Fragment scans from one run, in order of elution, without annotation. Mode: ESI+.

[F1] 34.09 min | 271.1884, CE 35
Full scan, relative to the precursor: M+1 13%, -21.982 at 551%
high (over 40%) at m/z 253.2814.
mid (10 to 40%) at m/z 201.2178 211.2661 225.2212 243.1820.
low (up to 10%) at m/z 77.0659 81.0252 186.1331 193.1795 210.1618 228.9397 245.7536 254.1440.

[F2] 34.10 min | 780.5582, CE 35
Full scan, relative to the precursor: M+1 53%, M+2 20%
high (over 40%) at m/z 502.5463 520.3515.
mid (10 to 40%) at m/z 335.3528 351.3986 429.1954 447.4346 500.3951 518.2108 597.3503 615.5070 616.2181 697.4295 714.2668 762.1748.

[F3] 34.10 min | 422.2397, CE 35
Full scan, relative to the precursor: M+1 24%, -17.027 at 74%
high (over 40%) at m/z 268.8297 287.3224 288.2883 353.9073 376.9030 381.2174 413.0074.
mid (10 to 40%) at m/z 239.8079 298.9214 315.2224 337.3987 394.0761 395.3013 404.3257.

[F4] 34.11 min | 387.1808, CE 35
high (over 40%) at m/z 127.1714 197.0231 281.0872 285.1518 299.2315.
mid (10 to 40%) at m/z 119.1480 131.1472 210.9604 215.0594 233.0304 245.1269 263.1213 265.2332 267.0339.

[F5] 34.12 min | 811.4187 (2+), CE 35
high (over 40%) at m/z 680.2296 736.7610.
mid (10 to 40%) at m/z 666.2084 681.0233 723.0891 737.5195 788.5153 793.6716 1165.5457.
low (up to 10%) at m/z 1065.4288 1066.4573 1164.5145 1166.5334 1222.5026.

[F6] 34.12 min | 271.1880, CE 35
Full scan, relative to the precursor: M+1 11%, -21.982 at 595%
high (over 40%) at m/z 253.1971.
low (up to 10%) at m/z 109.0965 129.1042 141.1524 165.2132 175.0600 216.9898 241.2347 252.2544.

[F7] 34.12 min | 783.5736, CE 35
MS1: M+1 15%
high (over 40%) at m/z 502.4907 503.3498 521.2919 727.4645 765.3307.
mid (10 to 40%) at m/z 334.0721 379.1440 603.2422 615.4262 672.7368 680.1530 724.0674 734.7574 751.2750.

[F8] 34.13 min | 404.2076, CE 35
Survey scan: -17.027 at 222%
high (over 40%) at m/z 387.2578 396.4630.
mid (10 to 40%) at m/z 286.2430 287.2729 303.9379 331.8272 354.4402 359.3392 367.1969.
low (up to 10%) at m/z 212.1706 214.8105 273.2080 341.7863 356.1289.

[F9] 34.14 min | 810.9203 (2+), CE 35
high (over 40%) at m/z 736.5377.
mid (10 to 40%) at m/z 665.8506 679.7880 680.4299 722.6053 737.4302 788.0496 1164.4568 1165.5486.
low (up to 10%) at m/z 666.5991 727.6269 793.1904 1065.4913 1221.5692.

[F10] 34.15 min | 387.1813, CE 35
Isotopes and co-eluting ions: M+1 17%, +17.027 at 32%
high (over 40%) at m/z 127.0761 197.0096 263.1214 281.0887 285.1792 299.0894.
mid (10 to 40%) at m/z 131.1208 145.1753 211.1465 233.1700 265.1618 266.9022 369.1620.
low (up to 10%) at m/z 137.0957.

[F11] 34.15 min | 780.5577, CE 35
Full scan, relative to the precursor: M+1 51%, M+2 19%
high (over 40%) at m/z 500.3658 518.3982 548.1108 697.2187.
mid (10 to 40%) at m/z 425.0630 453.3442 469.1936 520.3220 552.3376 568.3730 597.5040 659.6666 664.0791 762.5507.

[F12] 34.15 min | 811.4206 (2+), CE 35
high (over 40%) at m/z 680.2722 736.7722.
mid (10 to 40%) at m/z 666.1982 681.0689 722.8434 737.4892 788.4984 793.7604 1165.4918.
low (up to 10%) at m/z 802.1344 1066.4641 1164.5256 1166.5560 1222.5747.

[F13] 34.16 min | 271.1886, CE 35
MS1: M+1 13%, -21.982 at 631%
high (over 40%) at m/z 253.0258.
mid (10 to 40%) at m/z 147.0794 155.0531 230.1444 235.2267 243.1563.
low (up to 10%) at m/z 104.1111 119.0938 251.9676 262.3043.

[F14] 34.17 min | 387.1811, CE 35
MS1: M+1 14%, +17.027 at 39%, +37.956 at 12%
high (over 40%) at m/z 127.1457 197.1342 281.1296 285.1796 299.0977.
mid (10 to 40%) at m/z 119.1305 131.1565 144.9980 211.0135 233.1572 263.0197 265.1167 266.9140 368.9850.

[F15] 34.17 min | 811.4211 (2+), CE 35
high (over 40%) at m/z 680.2651 736.7851.
mid (10 to 40%) at m/z 666.1998 680.9524 722.7703 737.4691 788.5070 1165.5710 1222.4948.
low (up to 10%) at m/z 723.5500 794.1317 1066.4585 1164.5220 1166.5143.

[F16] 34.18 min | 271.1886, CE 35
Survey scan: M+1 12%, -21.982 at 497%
high (over 40%) at m/z 123.0902 225.1528 235.2371.
mid (10 to 40%) at m/z 160.9230 162.0937 178.0345 194.8689 207.0662 228.0204 239.1612 240.2175 254.0524.
low (up to 10%) at m/z 210.9132.

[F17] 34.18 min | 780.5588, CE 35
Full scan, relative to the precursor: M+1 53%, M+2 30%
high (over 40%) at m/z 500.3158 502.4629 726.4731.
mid (10 to 40%) at m/z 362.0766 456.2775 482.3788 518.3885 520.3177 618.0764 736.3947 762.4844.
low (up to 10%) at m/z 396.7541 443.2109 553.4075.

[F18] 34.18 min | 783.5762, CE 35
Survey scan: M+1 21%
high (over 40%) at m/z 502.4276 503.4740 520.5048 521.3084 751.4695.
mid (10 to 40%) at m/z 553.4611 555.2470 559.3262 569.1719 573.7809 599.3443 667.1179 723.3624 765.5967.

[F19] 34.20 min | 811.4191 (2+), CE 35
high (over 40%) at m/z 680.2686 736.9295.
mid (10 to 40%) at m/z 666.2012 681.0050 788.2840 788.9334 1165.4991.
low (up to 10%) at m/z 722.7606 728.1539 793.7292 1066.4866 1164.4922 1166.5054 1222.6165.

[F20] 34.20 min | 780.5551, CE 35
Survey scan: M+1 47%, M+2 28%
high (over 40%) at m/z 500.3332 502.3137 518.5021 679.3987.
mid (10 to 40%) at m/z 443.2183 585.9857 597.5117 600.2315 613.8926 681.3442 697.3157 711.5693 725.3027 735.3539.

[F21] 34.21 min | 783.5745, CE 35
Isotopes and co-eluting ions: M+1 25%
high (over 40%) at m/z 502.3589 503.4925 554.1371.
mid (10 to 40%) at m/z 268.3268 345.2302 441.0660 520.3351 521.3517 551.6383 644.4489 672.4299 694.4200 702.1752 774.2255.

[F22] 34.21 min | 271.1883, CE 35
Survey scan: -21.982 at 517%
high (over 40%) at m/z 243.2527 253.1896.
mid (10 to 40%) at m/z 114.9197 158.2041 199.0120 225.1245 249.9811.
low (up to 10%) at m/z 137.0550 156.9105 169.1916 189.0210 215.0497 224.2523 253.7910.

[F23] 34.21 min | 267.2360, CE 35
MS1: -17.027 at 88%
high (over 40%) at m/z 239.8908 249.2465 250.1791.
mid (10 to 40%) at m/z 121.1201 203.0604 204.0986 238.9902.
low (up to 10%) at m/z 129.0816 147.0885 197.1275 202.2003 223.1383 225.0474 238.1525.

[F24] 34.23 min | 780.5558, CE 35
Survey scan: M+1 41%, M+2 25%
high (over 40%) at m/z 471.4680 500.4036 502.0801 520.4043 568.3544 582.6117 600.7014 728.5235 762.9099.
mid (10 to 40%) at m/z 472.4224 553.2664 597.6774 668.4822 755.9798.

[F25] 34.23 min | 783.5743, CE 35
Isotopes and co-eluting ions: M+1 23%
high (over 40%) at m/z 502.3521 503.2601 520.3307 521.4079 600.6037 765.1174.
mid (10 to 40%) at m/z 459.0894 500.3062 505.3856 559.5170 592.6475 603.2774 621.2762 739.3627.

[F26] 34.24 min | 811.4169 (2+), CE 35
high (over 40%) at m/z 680.5779 736.8007.
mid (10 to 40%) at m/z 666.4830 679.9063 723.1335 737.4808 788.3500 793.5165 1165.5101.
low (up to 10%) at m/z 802.1462 1066.4883 1164.5322 1166.4927 1222.5564.

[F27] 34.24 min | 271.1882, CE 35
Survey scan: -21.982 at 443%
high (over 40%) at m/z 253.1857.
low (up to 10%) at m/z 127.0710 130.8857 132.8439 143.0545 147.1792 171.0595 178.8418 242.9624.

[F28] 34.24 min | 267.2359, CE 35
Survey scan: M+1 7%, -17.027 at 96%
high (over 40%) at m/z 240.0690 249.2030 250.1019.
mid (10 to 40%) at m/z 201.9490 203.0633 204.0683 211.1599 238.9426 257.9319.
low (up to 10%) at m/z 147.1196 167.1036 197.1391 221.2166 225.0822.

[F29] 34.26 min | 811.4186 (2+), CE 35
high (over 40%) at m/z 680.2406 736.7794.
mid (10 to 40%) at m/z 666.3145 681.0122 722.7845 737.4860 788.2928 793.6528 1165.5182.
low (up to 10%) at m/z 723.5356 788.8955 1066.4395 1164.5814 1222.5205.

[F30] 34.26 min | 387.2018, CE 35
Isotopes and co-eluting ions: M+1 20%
high (over 40%) at m/z 127.1302 197.0870 285.1675 299.0524.
mid (10 to 40%) at m/z 131.0541 266.9194 281.0031.
low (up to 10%) at m/z 211.1274 215.1071.

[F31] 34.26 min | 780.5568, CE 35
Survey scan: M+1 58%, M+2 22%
high (over 40%) at m/z 471.0901 500.3503 502.2571 518.2758 553.3539 696.8380 697.6536 762.3150.
mid (10 to 40%) at m/z 520.3826 541.4788 552.3665 618.8524 649.1614 683.3655.

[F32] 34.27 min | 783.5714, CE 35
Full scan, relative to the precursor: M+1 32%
high (over 40%) at m/z 502.3645 503.4700 520.2759.
mid (10 to 40%) at m/z 505.6755 521.2943 600.5864 603.2764 649.0510 765.0905.
low (up to 10%) at m/z 284.0121 441.2824 453.2086 522.3166 581.0255.

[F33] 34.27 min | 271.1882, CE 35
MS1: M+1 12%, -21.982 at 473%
high (over 40%) at m/z 253.1840.
mid (10 to 40%) at m/z 157.1089 172.9275 178.8294 243.2374.
low (up to 10%) at m/z 139.1442 141.0701 142.9864 177.1314 178.0868 181.1377 225.2439 226.2278 234.9355.

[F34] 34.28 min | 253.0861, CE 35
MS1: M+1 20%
high (over 40%) at m/z 151.0629.
mid (10 to 40%) at m/z 129.0898 225.1783 238.1782.
low (up to 10%) at m/z 179.1789 185.1532 207.1561 239.0738.

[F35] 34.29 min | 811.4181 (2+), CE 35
high (over 40%) at m/z 680.2624 736.8971.
mid (10 to 40%) at m/z 666.2184 680.9670 788.2889 1165.4742.
low (up to 10%) at m/z 722.7360 789.0334 793.5715 802.0484 1066.4460 1164.4882 1222.5303.

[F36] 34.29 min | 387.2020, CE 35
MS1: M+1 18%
high (over 40%) at m/z 197.0305 285.0607 299.1578.
mid (10 to 40%) at m/z 131.0857 266.9495.
low (up to 10%) at m/z 211.1105 215.2308 280.8946.

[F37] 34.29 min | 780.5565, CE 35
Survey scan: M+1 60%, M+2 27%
high (over 40%) at m/z 500.4199 502.2336 518.2878 520.4891.
mid (10 to 40%) at m/z 455.0421 550.3376 566.4559 597.5441 690.1048 697.6507 698.7054 733.1740 744.4193 763.5043.

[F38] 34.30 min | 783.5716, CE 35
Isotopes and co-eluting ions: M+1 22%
high (over 40%) at m/z 502.3104 503.4329 520.3867 521.1819.
mid (10 to 40%) at m/z 469.3800 521.8275 544.2274 552.8702 612.2772 708.8343 738.4346 750.7372 753.9620 774.7740.

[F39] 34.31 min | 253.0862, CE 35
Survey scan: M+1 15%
high (over 40%) at m/z 151.1011.
mid (10 to 40%) at m/z 129.0488 238.1179 239.2016.
low (up to 10%) at m/z 152.0851 154.0741 179.0984 225.1641.

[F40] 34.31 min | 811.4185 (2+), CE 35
high (over 40%) at m/z 680.3956 736.9335.
mid (10 to 40%) at m/z 666.2081 722.9561 788.2836 1165.5165.
low (up to 10%) at m/z 728.0759 788.9246 793.8162 1065.4329 1066.5370 1164.5366 1166.5417 1222.4889.

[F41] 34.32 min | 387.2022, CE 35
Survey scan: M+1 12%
high (over 40%) at m/z 127.0233 196.9951 285.1895 299.0555.
mid (10 to 40%) at m/z 266.9172 297.3359.
low (up to 10%) at m/z 131.1109 215.1277 280.9259.

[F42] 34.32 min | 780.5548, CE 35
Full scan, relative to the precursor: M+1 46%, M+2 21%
high (over 40%) at m/z 500.3138 502.3609 520.3748 553.2594.
mid (10 to 40%) at m/z 447.2838 533.2853 597.1365 666.2933 667.1886 706.4426 724.3398 734.9166 754.2672 761.9896.

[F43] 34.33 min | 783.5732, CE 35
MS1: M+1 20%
high (over 40%) at m/z 502.3480 503.2963 520.2811.
mid (10 to 40%) at m/z 440.3565 445.2424 505.4606 621.0623 680.9278 685.1795 701.6132 709.8829 723.5583 724.4174 727.3419.

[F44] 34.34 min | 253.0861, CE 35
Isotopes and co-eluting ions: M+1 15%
high (over 40%) at m/z 151.1367.
mid (10 to 40%) at m/z 129.1566 225.1855 238.2713.
low (up to 10%) at m/z 122.9636 165.0275 169.0150 179.0382 185.2294 239.1112.

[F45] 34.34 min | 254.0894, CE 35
high (over 40%) at m/z 151.0244 152.0477.
mid (10 to 40%) at m/z 129.9709 198.2154 226.0533 239.1189.
low (up to 10%) at m/z 77.1041 129.1201 186.1421 208.1249.

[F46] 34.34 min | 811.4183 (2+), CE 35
high (over 40%) at m/z 680.2361 736.9254.
mid (10 to 40%) at m/z 666.2511 681.0249 722.9993 788.5676 1165.5721.
low (up to 10%) at m/z 728.2375 737.8812 793.6170 1066.4390 1164.6505 1166.5688 1222.4681.

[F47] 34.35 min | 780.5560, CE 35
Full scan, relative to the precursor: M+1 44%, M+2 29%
high (over 40%) at m/z 502.4164 698.2468 745.7650 762.7424.
mid (10 to 40%) at m/z 425.4316 500.4576 517.8630 520.4840 550.8914 551.9081 597.4244 682.8215 697.1785 761.2380.

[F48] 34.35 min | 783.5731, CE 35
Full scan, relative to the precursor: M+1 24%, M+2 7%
high (over 40%) at m/z 477.9017 503.4150 520.4250 521.4889 621.6636 653.5388.
mid (10 to 40%) at m/z 298.3080 468.1099 502.3798 567.0532 571.4006 605.4444 751.3943 765.2722.

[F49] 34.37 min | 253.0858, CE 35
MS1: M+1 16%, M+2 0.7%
high (over 40%) at m/z 151.1010.
mid (10 to 40%) at m/z 225.2235 238.2216.
low (up to 10%) at m/z 129.0788.

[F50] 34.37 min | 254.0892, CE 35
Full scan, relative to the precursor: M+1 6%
high (over 40%) at m/z 151.0749 152.1516.
mid (10 to 40%) at m/z 130.0219 226.1149 239.1833.

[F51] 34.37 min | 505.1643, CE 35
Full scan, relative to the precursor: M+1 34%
high (over 40%) at m/z 253.2120.
mid (10 to 40%) at m/z 325.2087 487.2686.
low (up to 10%) at m/z 184.1403 233.2354 235.1793 343.3859 431.6833 439.8918 444.0123 445.5396 459.0740 473.1289 486.3364.

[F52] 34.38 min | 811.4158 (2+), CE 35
high (over 40%) at m/z 680.3907 736.8039.
mid (10 to 40%) at m/z 666.2632 722.8516 737.5219 788.3856 793.6232 1165.5322.
low (up to 10%) at m/z 666.9595 789.0034 1066.5099 1164.4491 1166.5381 1222.5090.

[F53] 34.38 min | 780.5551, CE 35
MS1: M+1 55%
high (over 40%) at m/z 500.3323 502.6080 762.9222.
mid (10 to 40%) at m/z 362.4338 465.4402 520.3899 553.3289 597.3886 606.3900 664.3824 666.4639 667.4980 683.7416 761.1329.

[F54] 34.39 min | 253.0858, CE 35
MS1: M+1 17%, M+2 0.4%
high (over 40%) at m/z 151.0322.
mid (10 to 40%) at m/z 167.1084 238.1942.
low (up to 10%) at m/z 129.0882 185.0949 197.1266 225.1207 239.1315.

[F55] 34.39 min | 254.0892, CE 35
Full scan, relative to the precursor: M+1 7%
high (over 40%) at m/z 151.0331 151.9671.
mid (10 to 40%) at m/z 130.0255 239.2077 240.2218.
low (up to 10%) at m/z 129.0900 131.0800 153.0061 180.1443 198.0819 208.2178.

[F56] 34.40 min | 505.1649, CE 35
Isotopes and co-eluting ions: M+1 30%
high (over 40%) at m/z 253.1219 487.2569.
mid (10 to 40%) at m/z 177.1257 249.2294 251.3173 325.3019 341.3725 473.4974 491.0142.
low (up to 10%) at m/z 225.1638 230.2030 413.1218 419.7065 449.3099.

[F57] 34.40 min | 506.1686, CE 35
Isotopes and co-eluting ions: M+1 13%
high (over 40%) at m/z 253.1102 254.2658.
mid (10 to 40%) at m/z 441.9449 470.3792 488.4166.
low (up to 10%) at m/z 173.1222 174.9242 300.2250 307.9987 344.2653 366.8529.

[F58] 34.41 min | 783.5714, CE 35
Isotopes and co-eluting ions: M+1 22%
high (over 40%) at m/z 502.3596 521.3569.
mid (10 to 40%) at m/z 439.3459 443.3927 486.3787 503.5168 520.3043 531.0952 765.3652.
low (up to 10%) at m/z 310.7135 473.1968 553.0544 588.0118 598.5627.

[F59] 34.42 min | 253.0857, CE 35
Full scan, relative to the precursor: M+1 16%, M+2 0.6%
high (over 40%) at m/z 151.0588.
mid (10 to 40%) at m/z 129.0044 225.1676 238.2124.
low (up to 10%) at m/z 239.2152.

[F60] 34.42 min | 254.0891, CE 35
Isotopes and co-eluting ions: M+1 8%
high (over 40%) at m/z 151.0464 152.0909.
mid (10 to 40%) at m/z 130.0962 226.1546 239.1372.
low (up to 10%) at m/z 170.2025 186.2151 239.9716.

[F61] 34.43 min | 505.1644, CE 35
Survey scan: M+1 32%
high (over 40%) at m/z 163.1571 253.0788 325.2589 459.4002 487.4307.
mid (10 to 40%) at m/z 184.1071 299.3548 303.0809 337.1829 343.7241 355.7833 413.1945 473.0541 489.4682.

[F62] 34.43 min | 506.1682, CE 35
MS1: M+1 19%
high (over 40%) at m/z 253.1237 254.0690.
low (up to 10%) at m/z 365.7538 482.7973 487.2301.

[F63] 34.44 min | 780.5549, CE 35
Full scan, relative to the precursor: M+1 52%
high (over 40%) at m/z 500.4526 502.4023 763.1367.
mid (10 to 40%) at m/z 302.3229 457.2633 520.3880 553.4678 567.4587 582.2830 597.4670 689.7228 697.3332 700.0849 752.4045.

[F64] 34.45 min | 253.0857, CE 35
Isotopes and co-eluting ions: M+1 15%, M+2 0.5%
high (over 40%) at m/z 151.1187.
mid (10 to 40%) at m/z 238.0874.
low (up to 10%) at m/z 225.1507 239.2292.

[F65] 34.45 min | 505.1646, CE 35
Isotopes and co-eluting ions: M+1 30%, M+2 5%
high (over 40%) at m/z 253.0279.
mid (10 to 40%) at m/z 184.0569 487.2874.
low (up to 10%) at m/z 289.1398 325.3532.

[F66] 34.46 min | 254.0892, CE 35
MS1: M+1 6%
high (over 40%) at m/z 151.0298 152.1349 239.1446.
mid (10 to 40%) at m/z 153.1929 170.1501 226.0444.

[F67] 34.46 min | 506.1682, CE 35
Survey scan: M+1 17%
high (over 40%) at m/z 253.1514 254.1404.
mid (10 to 40%) at m/z 487.4154.
low (up to 10%) at m/z 184.1265 325.3917.

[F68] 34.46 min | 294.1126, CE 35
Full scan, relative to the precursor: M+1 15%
high (over 40%) at m/z 249.1330.
mid (10 to 40%) at m/z 252.2100 273.1835 276.1378.
low (up to 10%) at m/z 105.1283 219.2403 239.1641 253.2722 277.1653.

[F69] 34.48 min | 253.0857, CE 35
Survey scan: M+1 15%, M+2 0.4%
high (over 40%) at m/z 151.0441.
mid (10 to 40%) at m/z 129.0441 238.1369 239.1623.
low (up to 10%) at m/z 152.1537 179.1627 185.0651 225.0411.

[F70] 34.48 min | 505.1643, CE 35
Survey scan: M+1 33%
high (over 40%) at m/z 252.9790 487.4577.
mid (10 to 40%) at m/z 215.9600 315.7739 339.2062 376.8491 384.9618 396.7642 424.2679 437.2625 445.1526 486.7679.
low (up to 10%) at m/z 461.7196 473.4959.

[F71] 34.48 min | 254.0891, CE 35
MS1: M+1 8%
high (over 40%) at m/z 151.0619 152.1077.
mid (10 to 40%) at m/z 129.1089 226.1155 239.1489.
low (up to 10%) at m/z 130.1562 148.1722 184.9996 186.1853.

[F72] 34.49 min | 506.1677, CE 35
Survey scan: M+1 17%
high (over 40%) at m/z 253.1169 254.2327.
low (up to 10%) at m/z 488.4356.

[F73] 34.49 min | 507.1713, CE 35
high (over 40%) at m/z 253.2112 254.1417 255.2145.
mid (10 to 40%) at m/z 300.3663 332.1710 449.3149 489.1861.
low (up to 10%) at m/z 184.2063 398.0503 443.1311 458.1738 465.1324.

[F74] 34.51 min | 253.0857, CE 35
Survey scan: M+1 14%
high (over 40%) at m/z 151.1052.
mid (10 to 40%) at m/z 238.1466.
low (up to 10%) at m/z 129.1312 152.1504 185.1095 225.1947 239.1215.

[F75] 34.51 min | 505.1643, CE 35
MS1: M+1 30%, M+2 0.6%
high (over 40%) at m/z 253.2612 487.2802.
mid (10 to 40%) at m/z 184.1530 251.1458 278.9293 280.2971 285.3001 322.2477 351.3631 409.9786 424.2227 434.8901 469.3946 488.2827.

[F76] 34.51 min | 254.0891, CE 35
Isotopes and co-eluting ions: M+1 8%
high (over 40%) at m/z 151.1799 152.0451.
mid (10 to 40%) at m/z 226.1581 239.1730.
low (up to 10%) at m/z 153.1076 165.9757 198.1182 211.1672 238.1282 240.1260.

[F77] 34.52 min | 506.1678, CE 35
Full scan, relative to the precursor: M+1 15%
high (over 40%) at m/z 253.1590 254.1758.
low (up to 10%) at m/z 184.1560 477.2704 487.6641.

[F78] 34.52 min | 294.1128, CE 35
high (over 40%) at m/z 249.0592.
mid (10 to 40%) at m/z 273.1095 281.9425.
low (up to 10%) at m/z 181.1985 275.2048 277.1937.

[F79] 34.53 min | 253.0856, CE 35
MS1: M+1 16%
high (over 40%) at m/z 151.1367.
mid (10 to 40%) at m/z 238.0977.
low (up to 10%) at m/z 129.1087 225.1384.

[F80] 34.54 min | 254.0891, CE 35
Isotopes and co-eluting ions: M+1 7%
high (over 40%) at m/z 151.1244 152.0353.
mid (10 to 40%) at m/z 198.1427 239.1845 240.1694.
low (up to 10%) at m/z 130.1525 153.0267 186.2363 197.0446.

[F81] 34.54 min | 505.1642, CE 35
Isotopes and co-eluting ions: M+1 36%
high (over 40%) at m/z 253.2785 486.1782 487.4245.
mid (10 to 40%) at m/z 185.1468 222.1633 237.1634 380.3181 392.3336 431.6963 444.2734 445.2929 458.6571 459.2680 469.2793.

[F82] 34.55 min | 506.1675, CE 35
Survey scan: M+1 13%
high (over 40%) at m/z 253.1701 254.1606.
mid (10 to 40%) at m/z 354.9921 380.0183 416.1961 443.2336.
low (up to 10%) at m/z 309.8242 399.1214 409.8613 418.2138 455.1952 461.3962 471.0600 478.2613.

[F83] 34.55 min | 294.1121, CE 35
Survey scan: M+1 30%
high (over 40%) at m/z 249.0064.
low (up to 10%) at m/z 253.2510 266.1270 273.1314 275.2329 277.2565 281.8376.

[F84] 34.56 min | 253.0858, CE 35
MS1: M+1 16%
high (over 40%) at m/z 151.1351.
mid (10 to 40%) at m/z 128.9771 152.1709 238.2360.
low (up to 10%) at m/z 129.9833 182.0708 225.2643 239.1498.

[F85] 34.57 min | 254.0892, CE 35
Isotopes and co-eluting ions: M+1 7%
high (over 40%) at m/z 151.1163 152.0234.
mid (10 to 40%) at m/z 182.0233 197.9497 226.0931 239.2569.
low (up to 10%) at m/z 130.1292 153.0410 180.2006 186.2157.

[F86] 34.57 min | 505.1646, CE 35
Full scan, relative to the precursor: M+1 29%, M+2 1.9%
high (over 40%) at m/z 253.1910.
mid (10 to 40%) at m/z 424.1449 486.2884 487.2946.

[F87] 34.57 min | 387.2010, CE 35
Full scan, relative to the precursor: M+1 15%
high (over 40%) at m/z 197.0361 285.1481 299.0602.
mid (10 to 40%) at m/z 127.1142 211.0109 296.3698.
low (up to 10%) at m/z 131.1282 214.9308 266.8336 369.1028.

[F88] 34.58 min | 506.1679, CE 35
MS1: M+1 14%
high (over 40%) at m/z 372.1544 416.2023 418.0812 440.4311 443.3997 449.2160 457.7997 487.9269 489.0626.
mid (10 to 40%) at m/z 253.0262 326.2632 377.9077 424.5164 446.3112.

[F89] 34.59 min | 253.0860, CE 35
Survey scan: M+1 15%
high (over 40%) at m/z 151.0980.
mid (10 to 40%) at m/z 129.1107 152.0458 194.1515 239.0240.
low (up to 10%) at m/z 94.9025 226.2374.

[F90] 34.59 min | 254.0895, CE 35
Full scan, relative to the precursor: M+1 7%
high (over 40%) at m/z 151.0908 152.1265.
mid (10 to 40%) at m/z 226.2352 239.1106.
low (up to 10%) at m/z 130.0255 179.1920 180.1869 195.1020 198.0892.

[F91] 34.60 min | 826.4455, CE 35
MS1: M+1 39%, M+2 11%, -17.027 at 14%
high (over 40%) at m/z 696.0074 752.5967 794.6834 808.5015.
mid (10 to 40%) at m/z 625.6173 664.3700 674.0594 678.7919 687.9102 707.2371 741.6356 760.2725 785.3066 809.3036.

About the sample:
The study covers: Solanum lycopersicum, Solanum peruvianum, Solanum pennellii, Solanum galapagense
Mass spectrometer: LTQ-FT (Thermo Fisher Scientific)
This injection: tissue: fruit; organism: Solanum pennellii; cultivar: LA0716
Study: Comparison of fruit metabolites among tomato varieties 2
